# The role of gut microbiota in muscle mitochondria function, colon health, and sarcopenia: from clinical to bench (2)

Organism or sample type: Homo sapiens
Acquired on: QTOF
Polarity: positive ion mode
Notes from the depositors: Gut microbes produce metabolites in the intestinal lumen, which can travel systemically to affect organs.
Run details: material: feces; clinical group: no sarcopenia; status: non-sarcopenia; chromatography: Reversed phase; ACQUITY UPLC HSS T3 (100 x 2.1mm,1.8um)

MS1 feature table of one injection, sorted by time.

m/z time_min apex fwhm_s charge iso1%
159.0 3.00 1.9e3 15 - -
209.1 3.00 6.0e2 12 - -
185.1 3.00 5.9e2 10 - -
130.2 3.00 5.6e2 2 - -
95.1 3.00 5.6e2 21 - -
269.1 3.00 4.6e2 2 - -
191.1 3.00 3.2e2 3 - -
110.1 3.01 1.9e3 3 - -
113.1 3.01 7.6e2 4 - -
175.0 3.01 5.5e2 6 - -
449.2 3.01 5.5e2 2 - -
223.1 3.02 5.0e2 23 - -
229.1 3.02 4.4e2 2 - -
189.1 3.03 1.1e3 2 - -
200.6 3.03 8.5e2 5 - -
264.1 3.03 3.6e2 3 - -
494.2 3.04 1.7e3 5 - -
135.1 3.04 1.6e3 7 - -
172.1 3.04 1.0e3 5 - -
78.0 3.04 9.9e2 6 - -
305.2 3.04 8.4e2 6 - -
347.6 3.04 5.6e2 2 - -
148.1 3.04 5.3e2 8 - -
435.2 3.04 3.9e2 3 - -
277.6 3.04 3.7e2 3 - -
144.1 3.05 1.4e3 6 - -
289.1 3.05 1.2e3 7 - -
293.1 3.05 9.1e2 9 - -
131.1 3.05 8.8e2 6 - -
145.1 3.05 8.3e2 5 - -
510.2 3.05 4.7e2 5 - -
491.7 3.05 4.4e2 3 - -
228.1 3.05 4.3e2 6 - -
293.6 3.05 3.8e2 4 - -
189.6 3.05 3.2e2 3 - -
227.6 3.05 1.4e3 5 - -
189.1 3.05 1.2e3 4 - -
191.6 3.05 8.2e2 6 - -
120.1 3.05 3.0e2 2 - -
407.2 3.06 6.8e2 3 - -
